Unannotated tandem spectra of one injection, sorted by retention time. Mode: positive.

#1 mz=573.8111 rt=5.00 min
475.241,60
474.738,100
472.283,46
455.262,69
344.178,53
342.177,53
245.120,55
227.102,49
199.103,46
171.148,100

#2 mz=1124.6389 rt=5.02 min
1124.637,73
928.497,16
927.498,50
926.496,100
782.460,24
781.458,58
584.331,13
583.317,40
344.181,14
342.174,13

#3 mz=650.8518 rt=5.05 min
365.216,24
337.221,28
300.194,32
230.113,100
217.132,15
213.085,17
201.124,47
183.150,22
173.130,18
155.079,17

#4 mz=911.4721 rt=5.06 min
911.463,100
798.357,8
694.681,4
570.271,4
326.212,4
284.116,4
245.128,8
244.124,5
217.122,4
116.069,4

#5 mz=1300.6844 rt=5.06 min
1300.693,100
1002.494,11
839.419,8
838.454,18
595.326,20
594.327,81
560.292,7
365.204,18
337.222,14
300.193,15

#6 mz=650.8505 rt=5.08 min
365.216,14
337.222,46
245.126,15
230.113,100
217.131,14
201.122,44
183.154,27
173.128,17
155.082,16
136.076,13

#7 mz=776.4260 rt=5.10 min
725.398,11
707.437,11
583.324,26
455.271,10
342.175,11
331.155,12
296.190,14
245.112,100
230.109,15
197.127,10

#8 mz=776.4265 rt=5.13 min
725.419,15
626.351,17
584.339,18
583.330,20
455.263,14
331.152,13
296.201,26
245.116,100
230.111,21
197.133,14

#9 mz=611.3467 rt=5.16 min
583.331,13
455.271,16
395.265,13
342.180,29
296.199,33
246.122,11
245.112,100
217.135,15
197.126,24
169.132,27

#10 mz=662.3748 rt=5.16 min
583.330,13
496.310,14
397.244,30
369.247,13
342.177,15
298.178,23
246.112,18
245.114,100
227.101,17
199.107,16

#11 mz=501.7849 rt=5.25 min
383.227,26
286.180,23
245.125,28
230.148,17
229.150,100
217.125,33
185.171,28
185.151,20
155.083,19
86.102,28

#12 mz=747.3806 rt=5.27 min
470.259,7
469.238,14
377.185,10
376.185,22
372.189,8
279.135,11
262.133,8
261.120,44
234.130,12
233.132,100

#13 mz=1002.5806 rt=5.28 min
1002.591,46
790.422,24
628.364,14
628.340,13
627.348,57
620.339,13
384.246,20
383.229,100
286.173,18
229.157,38

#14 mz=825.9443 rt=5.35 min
725.430,45
707.419,20
583.363,25
583.323,46
583.284,28
344.181,100
296.193,28
230.120,22
227.100,38
199.113,22

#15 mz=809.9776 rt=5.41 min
638.326,8
537.316,9
361.190,21
360.192,100
296.219,8
272.101,8
264.144,9
263.139,50
230.108,15
116.072,9

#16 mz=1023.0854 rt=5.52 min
653.346,17
541.288,8
536.258,8
521.288,9
425.220,8
361.188,23
360.187,100
263.147,16
263.112,17
226.119,8

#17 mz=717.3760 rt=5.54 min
583.331,38
583.285,20
508.262,41
480.289,18
409.198,63
381.210,35
342.188,18
310.147,26
245.113,100
169.130,25

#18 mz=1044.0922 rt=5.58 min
1032.639,11
1032.589,9
828.440,25
827.442,37
827.345,11
584.314,14
583.342,29
342.197,16
246.117,11
245.116,100

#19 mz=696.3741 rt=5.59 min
638.411,20
622.033,18
583.354,33
583.287,16
456.289,19
342.181,35
246.120,34
245.109,100
200.138,47
120.079,20

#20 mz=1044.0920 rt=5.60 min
1032.623,10
829.443,8
828.454,22
827.436,36
584.334,9
583.325,33
455.254,7
342.181,8
246.105,6
245.112,100

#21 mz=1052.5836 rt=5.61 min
942.040,13
941.507,29
941.031,15
828.455,9
828.409,10
827.428,33
764.442,12
583.324,23
342.181,10
245.114,100

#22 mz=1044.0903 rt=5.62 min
1032.601,8
828.432,13
827.429,32
584.330,9
583.334,25
583.302,19
455.270,12
342.179,8
246.120,15
245.113,100

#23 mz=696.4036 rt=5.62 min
638.342,25
620.317,17
583.339,26
472.275,23
455.264,30
427.255,19
409.239,21
342.168,20
245.118,100
200.131,37

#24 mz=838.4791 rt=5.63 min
821.395,15
653.374,24
638.331,16
584.340,14
583.336,34
583.305,39
342.176,16
340.177,15
246.115,15
245.111,100

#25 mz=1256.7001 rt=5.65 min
829.423,27
828.434,52
827.470,94
827.428,84
654.367,30
653.352,74
584.328,21
583.320,62
455.264,21
245.113,100

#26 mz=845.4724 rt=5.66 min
843.398,43
583.331,24
486.272,16
455.266,18
454.226,16
453.250,25
296.192,18
245.110,100
226.125,17
197.122,16

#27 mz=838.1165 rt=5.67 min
827.440,15
653.382,15
583.334,29
455.275,12
453.247,19
342.184,17
340.172,19
246.115,14
245.112,100
226.116,20

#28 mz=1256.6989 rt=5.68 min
829.435,22
828.480,36
828.419,36
827.420,95
827.317,30
653.370,56
584.322,26
583.309,54
355.166,21
245.108,100

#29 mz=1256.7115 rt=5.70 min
1033.609,18
828.445,54
827.432,75
654.375,21
653.362,78
638.364,21
584.352,21
584.305,25
583.341,56
245.116,100

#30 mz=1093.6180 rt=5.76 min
1033.623,9
1032.577,9
927.511,27
926.507,43
584.326,8
583.321,25
472.264,12
345.190,19
344.182,100
227.109,16

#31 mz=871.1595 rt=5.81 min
653.363,26
638.347,24
583.327,46
455.260,18
453.248,26
344.177,100
342.179,18
340.161,24
227.100,46
199.108,18

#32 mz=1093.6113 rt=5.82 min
927.521,22
927.469,24
926.497,51
583.317,22
472.230,13
345.186,20
344.255,12
344.175,100
247.122,13
227.096,32

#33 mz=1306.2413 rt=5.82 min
928.508,16
927.501,36
927.474,36
926.476,96
654.356,19
653.351,54
583.326,29
454.233,14
344.176,100
227.112,17

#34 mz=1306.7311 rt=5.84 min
1032.589,15
927.482,49
926.494,73
654.370,18
653.365,50
583.319,36
472.244,19
345.177,20
344.177,100
227.099,17

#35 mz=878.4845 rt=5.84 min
653.346,36
583.323,49
545.785,32
455.280,29
453.242,38
344.184,100
340.156,39
229.108,29
227.095,45
226.115,39

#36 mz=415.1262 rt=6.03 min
256.095,18
239.118,5
210.083,4
200.079,16
199.073,100
182.062,6
181.064,13
172.048,11
171.044,90

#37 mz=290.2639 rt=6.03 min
290.267,18
254.004,7
243.250,18
242.243,100
239.147,5
158.073,6
149.054,5
139.023,6
102.061,5
88.073,9

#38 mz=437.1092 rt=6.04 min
365.122,7
319.106,10
279.082,27
278.076,100
261.096,17
251.115,19
200.078,10
199.072,26
182.021,12
171.043,19

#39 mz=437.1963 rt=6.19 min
437.198,100
304.138,3
303.123,21
259.092,4
184.107,2
169.054,2
167.004,2
148.115,2
135.083,2
119.088,2

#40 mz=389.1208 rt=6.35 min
299.082,19
299.043,19
281.055,18
227.042,15
226.047,26
225.034,100
223.078,17
223.049,27
207.044,15
207.009,24

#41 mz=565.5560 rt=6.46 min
327.335,30
311.318,32
311.265,11
310.312,71
309.343,18
299.298,25
296.148,9
283.260,12
282.278,100
281.300,15

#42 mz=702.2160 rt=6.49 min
429.104,15
371.112,18
359.027,30
356.077,29
355.071,100
341.016,22
299.056,54
285.004,33
281.053,25
223.065,52

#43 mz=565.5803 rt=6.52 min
328.349,10
327.337,17
311.315,12
310.314,94
309.330,12
299.302,17
283.290,17
282.278,100
282.188,10
281.291,14

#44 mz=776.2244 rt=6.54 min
429.087,20
371.099,26
359.025,28
356.071,24
355.067,100
341.017,14
299.060,36
285.008,21
225.043,13
223.063,28

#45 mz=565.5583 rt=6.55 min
327.345,31
311.316,14
311.272,12
310.307,86
309.319,13
299.308,23
283.272,13
282.269,100
281.308,12
281.279,16

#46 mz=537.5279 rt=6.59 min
299.293,16
283.285,27
282.281,100
281.288,19
281.261,12
281.016,5
254.250,5
223.060,4

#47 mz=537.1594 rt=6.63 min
355.078,14
355.049,14
299.310,26
299.073,14
283.308,10
283.276,16
282.277,100
281.304,23
225.037,25
223.061,27

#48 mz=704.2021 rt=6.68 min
371.089,22
359.020,46
357.080,21
356.078,31
355.066,100
299.068,33
299.053,31
285.003,35
281.052,29
223.056,37

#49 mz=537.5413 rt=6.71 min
356.089,6
299.310,14
299.289,11
299.262,7
283.284,30
282.269,100
281.333,9
281.273,10
280.272,6
225.039,7

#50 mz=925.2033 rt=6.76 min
445.105,22
429.075,37
371.105,37
359.028,27
357.065,27
356.066,38
355.064,100
299.068,20
285.010,22
223.057,22

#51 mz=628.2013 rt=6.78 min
371.099,21
359.037,19
357.061,18
356.058,39
355.066,100
299.062,40
285.004,37
281.051,18
225.039,36
223.063,43

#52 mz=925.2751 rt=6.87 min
429.093,52
373.104,23
371.102,36
359.029,26
356.069,53
355.074,100
341.032,34
299.054,37
285.013,25
223.061,33

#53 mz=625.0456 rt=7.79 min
623.034,31
622.029,100
558.027,4
540.010,15
477.994,6

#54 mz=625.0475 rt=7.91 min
623.036,34
622.030,100
558.018,5
541.012,4
540.008,15
477.990,6
393.969,5

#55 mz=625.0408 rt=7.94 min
623.043,34
622.035,100
558.032,4
540.014,12
478.011,5

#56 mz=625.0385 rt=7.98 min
623.002,33
622.886,4
622.003,100
621.733,5
558.067,4
540.025,15
478.011,7
477.960,4
413.999,4
393.966,5

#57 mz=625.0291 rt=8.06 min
623.146,10
623.002,31
621.991,100
621.750,5
540.988,5
539.976,14
478.019,4
477.967,6
455.949,4

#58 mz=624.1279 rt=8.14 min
622.037,100
558.025,4
540.013,12
477.997,4

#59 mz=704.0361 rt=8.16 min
645.011,23
644.011,100
625.920,7
622.040,8
601.996,10
559.363,6
536.964,6
516.039,6
366.999,7
266.970,9

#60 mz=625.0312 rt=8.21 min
623.035,32
622.032,100
558.022,5
540.007,13
477.990,5

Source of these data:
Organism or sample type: Staphylococcus aureus
MS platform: impact
Sample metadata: strain: D712; method: positive polarity, MS2; time: 1.50 h; medium: RPMI + 10% LB
Data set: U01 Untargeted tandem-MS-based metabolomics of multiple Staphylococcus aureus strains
